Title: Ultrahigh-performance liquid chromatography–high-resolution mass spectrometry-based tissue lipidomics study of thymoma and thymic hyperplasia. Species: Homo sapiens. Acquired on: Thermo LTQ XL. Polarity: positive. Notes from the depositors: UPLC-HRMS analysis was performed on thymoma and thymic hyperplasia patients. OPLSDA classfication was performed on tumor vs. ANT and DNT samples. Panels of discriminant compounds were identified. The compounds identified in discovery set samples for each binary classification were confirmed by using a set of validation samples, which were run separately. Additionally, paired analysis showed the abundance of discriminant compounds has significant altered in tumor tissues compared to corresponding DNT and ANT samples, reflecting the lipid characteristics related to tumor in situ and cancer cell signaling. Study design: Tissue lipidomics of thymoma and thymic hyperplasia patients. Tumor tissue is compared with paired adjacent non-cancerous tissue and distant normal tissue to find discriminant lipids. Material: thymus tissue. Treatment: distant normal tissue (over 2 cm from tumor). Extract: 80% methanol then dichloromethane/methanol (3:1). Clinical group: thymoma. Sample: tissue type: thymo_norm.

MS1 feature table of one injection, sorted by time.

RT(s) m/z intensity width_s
62 322.273 5.1e4 5
62 319.284 3.3e4 5
62 390.312 3.0e4 5
62 305.247 2.2e4 5
62 337.273 9.4e3 5
62 284.294 7.3e3 4
62 404.204 7.0e3 11
62 522.277 7.0e3 7
62 274.267 6.9e3 16
62 588.444 6.8e3 5
62 274.280 6.6e3 4
63 401.409 4.0e4 6
63 216.196 3.7e4 7
63 384.346 2.4e4 25
63 842.647 2.2e4 5
63 320.315 2.0e4 5
63 338.341 1.8e4 5
63 760.583 8.5e3 5
64 268.227 7.5e4 6
64 559.517 6.7e4 5
64 310.274 5.1e4 6
64 275.258 3.6e4 5
64 200.164 2.9e4 6
64 216.159 1.9e4 6
64 249.185 1.7e4 6
64 716.548 1.4e4 5
64 650.437 1.2e4 7
64 266.211 9.6e3 6
64 415.210 9.5e3 16
64 116.106 8.7e3 19
64 221.190 6.7e3 5
64 804.599 5.9e3 4
65 467.278 8.0e4 7
65 484.304 6.8e4 6
65 297.290 5.2e4 6
65 628.496 2.6e4 8
65 422.382 2.4e4 6
65 414.393 2.1e4 5
65 267.219 1.6e4 5
65 510.353 1.5e4 6
65 760.573 9.0e3 7
65 558.166 7.3e3 5
65 601.332 6.8e3 6
65 144.101 6.2e3 14
65 618.198 5.8e3 5
65 537.373 5.6e3 6
66 495.414 5.2e4 8
66 482.359 3.3e4 6
66 102.091 2.4e4 10
66 532.338 2.3e4 8
66 672.523 2.1e4 7
66 450.356 1.4e4 5
66 537.146 1.2e4 4
66 333.299 1.2e4 5
66 103.130 1.2e4 10
66 325.321 1.2e4 6
66 298.346 1.1e4 6
66 232.190 1.0e4 7
66 369.383 7.1e3 5
66 456.289 6.1e3 5
66 134.986 5.4e3 14
67 526.312 4.3e4 6
67 584.470 3.8e4 8
67 378.357 3.2e4 6
67 376.318 2.9e4 6
67 172.115 2.7e4 4
67 438.296 1.3e4 5
67 377.210 1.2e4 4
67 527.314 1.1e4 4
67 408.292 1.1e4 4
67 235.169 1.0e4 5
67 370.403 9.7e3 5
67 689.490 9.5e3 5
67 808.567 9.3e3 6
67 364.356 8.8e3 5
67 284.331 8.6e3 9
67 141.113 6.9e3 8
67 428.372 6.2e3 5
67 838.615 5.6e3 7
68 540.445 5.7e4 8
68 508.374 3.3e4 6
68 425.408 1.6e4 6
68 395.361 1.4e4 4
68 530.367 1.1e4 6
68 395.275 1.1e4 4
68 306.300 1.0e4 8
68 212.149 7.5e3 9
68 289.273 6.7e3 4
68 324.216 6.1e3 7
68 524.450 5.7e3 5
69 270.316 6.3e4 5
69 427.425 4.9e4 5
69 113.107 4.8e4 10
69 130.158 2.9e4 12
69 171.149 2.9e4 14
69 186.043 2.4e4 13
69 436.340 2.4e4 8
69 250.956 1.7e4 10
69 212.201 1.6e4 5
69 417.367 1.1e4 8
69 554.440 1.1e4 5
69 334.331 8.5e3 5
69 110.059 7.6e3 10
69 440.312 6.9e3 4
69 667.477 6.9e3 5
69 145.169 4.9e4 10
69 311.013 4.6e4 12
69 115.122 2.9e4 12
69 167.012 2.2e4 10
69 117.138 2.1e4 11
69 116.143 1.8e4 11
69 645.462 1.2e4 5
69 267.982 7.2e3 13
70 372.346 4.3e4 6
70 273.254 2.0e4 15
70 558.352 1.8e4 7
70 480.425 9.7e3 5
70 255.243 7.6e3 9
70 125.986 6.6e3 19
70 436.397 6.0e3 9
71 459.414 6.7e4 5
71 408.367 6.2e4 9
71 431.370 3.5e4 8
71 431.411 2.0e4 7
71 444.377 8.6e3 13
71 422.346 7.8e3 5
71 601.435 7.4e3 6
71 454.361 5.6e3 6
71 739.652 5.4e3 8
72 393.205 3.7e4 6
72 399.320 8.1e3 4
72 432.372 7.7e3 8
73 149.132 8.8e4 11
73 107.085 8.3e4 11
73 209.177 7.6e4 4
73 208.169 7.4e4 5
73 109.101 3.9e4 10
73 133.101 1.7e4 10
73 229.203 1.3e4 8
73 127.075 1.2e4 8
73 107.847 1.1e4 7
73 145.101 8.0e3 11
73 579.422 7.0e3 6
73 198.699 6.4e3 19
73 506.418 6.4e3 12
73 457.397 5.9e3 16
73 135.116 5.7e3 11
74 537.533 6.1e4 4
74 147.116 3.8e4 6
74 111.080 2.8e4 10
74 368.315 2.5e4 12
74 244.204 1.9e4 11
74 398.434 1.9e4 6
74 117.069 1.3e4 10
74 244.211 1.2e4 9
74 128.106 1.1e4 9
74 105.069 9.8e3 11
74 386.313 8.0e3 12
74 794.770 8.0e3 10
74 286.237 7.8e3 11
74 244.167 6.5e3 8
74 711.583 6.3e3 6
74 123.116 6.2e3 11
74 457.347 6.1e3 7
75 448.183 4.8e4 5
75 244.184 3.5e4 10
75 371.100 3.2e4 6
75 710.569 2.9e4 6
75 196.806 2.1e4 12
75 562.480 2.0e4 5
75 550.384 1.9e4 7
75 114.091 1.3e4 9
75 327.336 1.2e4 7
75 870.604 1.1e4 8
75 409.369 1.1e4 8
75 458.303 1.0e4 6
75 201.163 9.6e3 9
75 147.112 9.5e3 4
75 210.185 9.4e3 8
75 557.410 7.2e3 8
75 366.230 6.6e3 8
76 228.212 2.2e4 5
76 228.205 1.9e4 14
76 386.317 1.4e4 9
76 237.185 1.3e4 8
76 918.802 1.2e4 5
76 254.211 1.1e4 9
76 216.196 9.5e3 15
76 482.330 9.2e3 8
76 447.377 7.5e3 10
76 527.293 7.5e3 16
76 774.651 6.8e3 9
76 488.391 6.1e3 14
77 917.781 3.2e4 6
77 496.343 1.3e4 6
77 244.177 1.2e4 10
77 682.516 1.2e4 7
77 585.531 1.1e4 5
77 258.279 9.2e3 7
77 244.171 8.9e3 10
77 255.195 5.6e3 5
78 244.195 5.6e4 8
78 507.269 2.5e4 8
78 523.243 1.7e4 7
78 244.207 1.0e4 10
78 678.578 9.2e3 6
78 413.321 8.8e3 10
78 374.302 7.5e3 6
78 618.183 6.8e3 14
78 109.064 6.0e3 10
78 430.362 5.7e3 8
79 304.260 5.7e4 6
79 348.310 4.0e4 7
79 362.302 2.1e4 5
79 121.101 1.9e4 11
79 1198.021 1.4e4 6
79 220.167 1.2e4 6
79 966.788 1.1e4 7
79 867.640 1.1e4 5
79 689.576 1.0e4 6
79 105.042 9.8e3 6
79 683.519 8.5e3 7
79 1022.831 7.9e3 7
79 294.167 7.2e3 4
79 612.552 6.7e3 7
79 313.273 6.6e3 6
79 892.587 6.1e3 7
79 689.589 6.0e3 4
80 209.177 5.8e4 7
80 211.169 5.3e4 7
80 250.177 4.9e4 5
80 193.158 4.1e4 6
80 691.526 3.9e4 6
80 773.649 3.7e4 11
80 353.265 2.5e4 5
80 445.372 2.5e4 6
80 221.175 2.3e4 6
80 175.148 2.2e4 6
80 266.173 1.9e4 6
80 809.597 1.9e4 6
80 249.169 1.3e4 6
80 125.095 1.2e4 10
80 228.215 9.9e3 11
80 245.187 9.7e3 11
80 690.529 8.2e3 6
80 340.320 8.0e3 6
80 429.296 7.5e3 15
80 228.172 6.7e3 11
80 180.174 6.3e3 10
80 437.191 6.0e3 7
80 965.910 5.9e3 13
80 102.078 5.8e3 6
80 315.402 5.4e3 15
81 228.202 5.3e4 4
81 685.516 2.9e4 7
81 403.352 2.8e4 7
81 408.298 2.7e4 9
81 408.321 2.6e4 9
81 686.570 2.4e4 8
81 707.499 2.0e4 6
81 461.303 1.7e4 9
81 228.169 1.5e4 7
81 222.183 1.0e4 7
81 340.393 8.5e3 6
81 794.755 8.0e3 9
81 245.175 6.4e3 5
81 296.294 6.2e3 9
82 364.341 4.4e4 11
82 401.247 2.5e4 9
82 244.181 2.5e4 10
82 244.199 2.2e4 12
82 196.809 1.9e4 9
82 549.315 1.5e4 8
82 534.353 1.3e4 9
82 198.690 1.1e4 7
82 308.294 1.0e4 8
82 432.377 8.8e3 10
82 916.750 8.1e3 6
82 392.372 6.4e3 9
82 682.527 5.7e3 7
83 431.368 1.7e4 7
83 214.180 1.6e4 9
83 546.434 1.5e4 6
83 432.397 1.2e4 4
83 431.361 8.2e3 5
83 415.235 7.9e3 10
83 412.413 5.8e3 5
84 527.334 4.3e4 12
84 320.315 3.8e4 5
84 714.601 1.1e4 4
84 876.657 7.3e3 6
84 431.416 6.5e3 10
84 303.289 6.2e3 5
84 294.206 5.9e3 12
85 350.304 1.4e4 7
85 273.253 1.1e4 14
85 316.308 1.0e4 6
85 835.581 7.4e3 6
85 475.408 6.3e3 7
85 832.632 6.2e3 7
86 196.812 7.8e3 4
86 719.626 7.3e3 8
86 813.569 5.5e3 7
87 460.268 8.4e4 12
87 615.579 1.4e4 8
87 103.111 1.2e4 91
87 788.606 7.1e3 6
88 656.225 6.6e4 5
88 667.610 9.0e3 7
88 413.409 8.6e3 8
89 351.336 5.0e4 9
89 558.435 7.8e3 6
89 744.580 6.9e3 6
90 426.466 6.3e4 5
90 769.542 9.8e3 9
90 791.557 9.2e3 8
90 196.809 8.0e3 14
90 510.389 6.9e3 8
91 500.465 5.0e4 6
91 466.327 9.4e3 7
91 442.423 6.2e3 13
92 747.531 1.3e4 10
92 700.553 7.5e3 5
93 632.523 3.1e4 8
93 725.517 1.5e4 7
93 526.443 5.8e3 8
94 445.398 1.8e4 8
94 407.398 9.1e3 8
95 130.158 3.4e4 33
95 482.382 2.0e4 6
95 703.505 1.5e4 8
95 656.527 8.6e3 6
95 836.598 5.9e3 9
96 251.127 6.7e3 7
96 556.527 6.7e3 8
97 367.367 5.1e4 7
97 395.398 2.1e4 8
97 568.539 1.0e4 9
97 554.512 8.1e3 14
97 421.413 7.7e3 8
98 145.169 6.5e4 38
98 681.491 2.2e4 8
98 338.341 1.1e4 7
98 143.154 9.8e3 18
98 491.455 8.4e3 17
100 141.113 9.3e3 21
100 612.502 6.2e3 8
101 659.479 2.3e4 7
101 324.216 1.7e4 16
101 168.123 1.1e4 27
102 113.107 6.2e4 25
102 186.043 3.9e4 88
102 256.227 3.8e4 7
102 637.466 2.9e4 7
102 384.934 6.4e3 19
103 118.086 8.6e4 20
103 486.392 3.4e4 4
103 272.222 2.5e4 8
103 660.568 1.3e4 8
103 568.476 5.9e3 8
104 470.361 7.2e3 8
105 167.012 4.8e4 87
105 615.453 2.4e4 8
105 441.335 1.2e4 6
105 540.423 1.2e4 10
105 461.188 7.0e3 8
105 450.377 6.8e3 6
105 423.324 6.4e3 7
105 355.331 5.8e3 6
106 132.101 8.6e4 31
106 447.325 2.6e4 7
106 125.986 1.4e4 33
106 387.267 1.1e4 7
106 512.392 8.6e3 9
106 790.557 6.0e3 12
107 196.805 6.8e3 5
108 301.321 1.5e4 5
108 355.367 1.2e4 9
108 332.291 9.7e3 5
110 327.336 4.8e4 6
110 654.579 6.9e3 8
111 550.444 1.9e4 6
111 473.339 9.5e3 7
111 680.594 8.2e3 8
112 571.427 1.4e4 8
112 413.282 7.1e3 6
112 556.169 6.0e3 7
113 550.233 6.8e3 7
114 436.341 8.1e4 8
114 522.202 6.0e4 6
114 457.455 1.1e4 7
114 114.111 8.2e3 8
114 822.731 6.1e3 7
114 465.402 5.8e3 7
114 198.693 5.6e3 15
115 459.414 8.7e4 6
115 272.222 3.8e4 8
115 256.227 2.3e4 9
115 549.414 1.7e4 6
116 456.467 1.2e4 9
